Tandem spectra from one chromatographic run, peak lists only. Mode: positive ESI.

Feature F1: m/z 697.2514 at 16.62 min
Product m/z,RelativeIntensity
241.213,0.07
351.261,0.07
371.133,0.12
395.199,0.12
401.105,0.11
409.194,0.08
491.362,0.15
504.578,0.29
516.579,0.42
517.466,0.18
526.807,0.14
534.505,0.07
535.569,0.22
567.339,0.11
568.212,0.09
599.541,0.08
638.468,1.00
639.547,0.15
640.424,0.08
654.454,0.09
679.240,0.19
680.469,0.43

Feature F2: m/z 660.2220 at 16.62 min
Product m/z,RelativeIntensity
163.060,0.08
165.057,0.04
183.066,0.02
237.079,1.00
238.080,0.48
239.076,1.00
240.077,0.25
241.072,0.12
311.096,0.03
312.101,0.02
313.095,0.06
314.096,0.02

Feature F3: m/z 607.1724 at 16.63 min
Product m/z,RelativeIntensity
147.066,0.03
149.045,0.20
163.060,1.00
167.056,0.02
181.071,0.20
207.033,0.05
221.084,0.09
223.027,0.03
225.043,0.19
237.079,0.56
239.095,0.03
241.038,0.04
281.051,0.26
297.046,0.03
299.062,0.21
311.098,0.24
341.017,0.05
355.069,0.04
359.028,0.04
385.118,0.05
415.036,0.03
495.261,0.03

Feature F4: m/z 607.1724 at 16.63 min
Product m/z,RelativeIntensity
133.017,0.09
149.015,0.06
163.002,0.82
181.162,0.04
207.101,0.07
223.113,0.03
225.179,0.02
237.037,0.93
237.825,0.02
281.053,0.07
311.095,1.00
355.066,0.04
385.027,0.70
429.035,0.06
495.314,0.03
503.143,0.04
549.161,0.02
551.321,0.24
561.449,0.03
589.258,0.11

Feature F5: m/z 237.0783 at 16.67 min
Product m/z,RelativeIntensity
104.073,0.85
109.146,0.26
123.126,0.15
127.087,0.03
132.031,0.02
149.168,0.05
159.077,0.16
162.110,0.02
163.213,0.16
171.019,0.07
174.941,0.03
177.178,0.22
179.174,0.12
195.210,0.04
205.229,0.03
208.145,0.04
218.254,0.17
219.202,1.00
220.167,0.04
224.248,0.05

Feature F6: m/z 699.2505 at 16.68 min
Product m/z,RelativeIntensity
237.098,0.14
297.186,0.12
344.282,0.17
356.155,0.87
496.373,0.14
518.528,0.21
537.574,0.15
551.292,0.13
569.379,0.21
578.140,0.18
599.779,0.13
626.386,0.19
636.494,0.17
638.520,0.16
639.554,1.00
640.524,0.45
641.500,0.33
681.575,0.60
682.435,0.36
683.216,0.20
689.861,0.25
690.745,0.16

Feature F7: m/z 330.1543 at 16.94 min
Product m/z,RelativeIntensity
123.108,0.04
128.109,0.03
144.901,0.10
149.105,0.04
185.122,0.03
186.041,0.40
197.047,0.03
200.911,0.05
207.065,1.00
213.050,0.03
253.146,0.05
258.088,0.14
267.248,0.03
268.306,0.17
269.239,0.12
270.008,0.11
272.140,0.18
295.186,0.11
302.952,0.04
311.139,0.20
312.291,0.33
313.243,0.23

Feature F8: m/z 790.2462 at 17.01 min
Product m/z,RelativeIntensity
147.066,0.04
149.045,0.19
184.073,0.61
207.031,0.04
221.084,0.07
223.063,0.15
225.043,0.11
237.079,0.74
267.000,0.14
281.051,0.35
285.010,0.34
299.062,0.31
311.098,0.05
324.990,0.02
341.017,0.43
344.977,0.02
355.070,1.00
359.028,0.37
371.100,0.04
415.037,0.08
429.088,0.11
606.431,0.05

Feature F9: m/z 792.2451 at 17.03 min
Product m/z,RelativeIntensity
184.036,0.78
281.105,0.38
282.038,0.17
283.041,0.26
355.091,0.21
356.031,0.10
357.164,0.16
371.046,0.17
373.123,0.18
429.006,0.35
430.095,0.22
431.141,0.51
445.141,0.14
446.202,0.10
447.087,0.26
503.076,0.40
504.134,0.39
505.066,1.00
521.118,0.12
742.493,0.27
743.144,0.91
757.194,0.45

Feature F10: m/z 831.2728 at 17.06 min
Product m/z,RelativeIntensity
183.978,1.00
185.034,0.09
299.054,0.10
354.952,0.13
388.201,0.09
411.024,0.07
470.249,0.14
489.077,0.14
578.072,0.07
611.493,0.09
649.392,0.13
685.426,0.08
726.869,0.17
740.465,0.09
741.159,0.09
750.243,0.09
771.504,0.19
772.639,0.44
773.565,0.26
789.385,0.18
814.426,0.32
815.633,0.18

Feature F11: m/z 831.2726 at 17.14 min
Product m/z,RelativeIntensity
183.979,1.00
184.999,0.09
250.190,0.30
251.246,0.03
264.300,0.03
476.462,0.08
488.449,0.22
489.540,0.07
490.553,0.05
506.418,0.33
507.452,0.08
520.309,0.02
647.517,0.07
648.470,0.04
668.587,0.04
757.475,0.03
770.462,0.05
771.395,0.40
772.430,0.23
773.473,0.03
812.422,0.06
813.422,0.04

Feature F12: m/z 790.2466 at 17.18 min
Product m/z,RelativeIntensity
125.000,0.03
148.919,0.02
149.045,0.09
184.073,1.00
185.078,0.03
207.054,0.03
221.085,0.04
223.063,0.07
225.043,0.05
237.079,0.46
267.000,0.08
281.051,0.18
283.962,0.03
285.010,0.19
299.061,0.15
311.096,0.03
341.018,0.30
355.070,0.53
359.029,0.21
415.037,0.06
429.088,0.05
712.371,0.06

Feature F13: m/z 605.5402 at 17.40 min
Product m/z,RelativeIntensity
133.001,0.13
135.027,0.13
137.071,0.14
149.063,0.16
161.076,0.14
163.089,0.23
174.953,0.21
177.110,0.13
245.137,0.22
246.176,0.24
249.195,0.19
263.166,0.76
264.206,0.71
265.158,0.17
267.220,0.37
268.198,0.37
319.208,0.65
320.211,1.00
321.208,0.21
530.466,0.37
531.440,0.19
548.455,0.16

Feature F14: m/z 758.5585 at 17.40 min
Product m/z,RelativeIntensity
125.000,0.03
184.073,1.00
185.077,0.26
186.078,0.10

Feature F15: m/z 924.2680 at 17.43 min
Product m/z,RelativeIntensity
149.044,0.11
219.922,0.04
221.084,0.07
223.063,0.13
225.042,0.11
239.970,0.04
266.998,0.14
281.051,0.32
281.308,0.04
285.009,0.38
299.061,0.20
302.964,0.15
341.018,0.43
355.070,1.00
359.028,0.31
402.075,0.04
426.361,0.04
429.085,0.10
467.948,0.05
732.187,0.05
771.484,0.04
837.185,0.05

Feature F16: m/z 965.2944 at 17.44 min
Product m/z,RelativeIntensity
296.912,0.05
342.406,0.08
363.244,0.05
603.611,0.35
605.607,0.10
778.700,0.19
779.613,0.08
802.656,0.06
804.766,0.11
828.588,0.19
829.590,0.16
860.438,0.06
865.419,0.04
872.260,0.05
880.088,0.06
886.296,0.05
907.520,1.00
927.773,0.07
929.405,0.11
947.627,0.31
948.676,0.11
950.083,0.05

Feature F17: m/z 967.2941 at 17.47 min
Product m/z,RelativeIntensity
537.713,0.48
544.696,0.16
586.457,0.16
605.452,0.14
629.261,0.29
631.361,0.25
731.317,0.13
778.678,0.11
779.384,0.19
804.601,0.18
805.773,0.29
837.443,0.14
841.483,0.14
842.551,0.13
865.328,0.22
867.734,0.30
881.558,0.12
907.410,0.81
908.565,1.00
909.460,0.69
948.916,0.27
949.800,0.18

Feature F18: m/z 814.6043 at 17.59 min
Product m/z,RelativeIntensity
95.085,0.03
104.107,0.03
119.086,0.03
125.000,0.05
163.015,0.04
181.027,0.03
184.073,0.34
225.984,0.03
341.304,0.10
342.308,0.14
343.160,0.04
343.311,0.05
443.256,0.13
444.257,0.03
502.329,1.00
503.333,0.34
504.339,0.05
526.228,0.05
528.221,0.03
629.543,0.21
796.582,0.05
797.567,0.03

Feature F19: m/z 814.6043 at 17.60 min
Product m/z,RelativeIntensity
502.241,0.17
503.303,0.07
627.492,0.10
628.519,0.19
629.436,1.00
673.614,0.08
674.448,0.10
755.602,0.03
756.466,0.69
796.473,0.05
797.545,0.02

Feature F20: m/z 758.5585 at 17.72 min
Product m/z,RelativeIntensity
125.000,0.03
184.073,1.00
185.077,0.25
186.078,0.09

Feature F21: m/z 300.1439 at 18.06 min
Product m/z,RelativeIntensity
80.075,0.03
97.025,0.04
103.059,0.10
168.106,0.42
169.090,0.05
174.210,0.11
183.206,0.08
186.005,0.13
198.186,0.18
202.261,0.08
209.179,0.10
223.090,0.18
225.159,0.09
241.218,0.28
242.083,0.09
247.268,0.12
283.263,1.00

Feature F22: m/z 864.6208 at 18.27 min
Product m/z,RelativeIntensity
504.532,0.02
520.572,0.04
521.629,0.10
522.586,0.12
806.520,1.00
846.658,0.49

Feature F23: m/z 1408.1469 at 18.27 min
Product m/z,RelativeIntensity
685.533,0.03
686.590,0.04
703.564,0.95
704.536,1.00
705.522,0.20
717.519,0.04
718.521,0.04
885.899,0.06
886.646,0.51
887.591,0.73
888.591,0.15

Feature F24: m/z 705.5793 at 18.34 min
Product m/z,RelativeIntensity
184.055,1.00
185.048,0.29
186.135,0.08
686.568,0.05
687.551,0.10

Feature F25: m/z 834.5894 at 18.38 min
Product m/z,RelativeIntensity
184.020,1.00
185.007,0.25
186.027,0.11

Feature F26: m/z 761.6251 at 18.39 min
Product m/z,RelativeIntensity
184.002,0.36
236.879,0.05
479.444,0.05
480.541,0.08
487.463,0.06
498.383,0.06
501.373,0.05
502.321,0.08
504.424,0.06
523.305,0.21
578.568,0.19
621.883,0.05
634.807,0.07
669.457,0.05
701.857,0.26
702.552,1.00
703.609,0.35
731.675,0.11
732.701,0.06
743.553,0.47
744.684,0.06
754.752,0.05

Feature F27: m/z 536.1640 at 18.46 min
Product m/z,RelativeIntensity
147.066,0.14
149.045,0.52
167.055,0.07
221.084,0.13
223.064,0.11
225.043,0.04
239.095,0.05
281.051,1.00
299.062,0.74
326.966,0.11
341.018,0.16
344.977,0.17
355.070,0.03
359.029,0.13
415.037,0.57
503.108,0.03

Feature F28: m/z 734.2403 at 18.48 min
Product m/z,RelativeIntensity
184.005,0.90
185.017,0.16
237.026,0.07
238.135,0.04
239.045,0.06
683.238,0.03
684.359,0.15
685.116,1.00

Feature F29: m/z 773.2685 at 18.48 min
Product m/z,RelativeIntensity
123.134,0.06
184.073,1.00
185.078,0.19
185.167,0.05
186.080,0.10
219.857,0.07
250.011,0.06
372.687,0.06
426.750,0.07
475.381,0.06
515.293,0.07
526.305,0.06
585.613,0.06
642.881,0.06
687.347,0.06
698.099,0.06

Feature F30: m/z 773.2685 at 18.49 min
Product m/z,RelativeIntensity
184.123,1.00
185.022,0.22
186.160,0.17
311.363,0.05
385.342,0.11
386.328,0.13
388.309,0.19
389.336,0.25
430.207,0.09
478.439,0.07
503.720,0.08
535.567,0.10
545.430,0.09
558.495,0.08
646.766,0.10
648.670,0.12
710.835,0.05
713.563,0.86
714.544,0.26
734.416,0.41
755.704,0.20
756.774,0.25

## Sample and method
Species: Homo sapiens
Instrument: LTQ Velos ETD
Clinical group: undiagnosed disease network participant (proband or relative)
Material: blood plasma
Method: LC-MS/MS lipidomics positive mode
Study: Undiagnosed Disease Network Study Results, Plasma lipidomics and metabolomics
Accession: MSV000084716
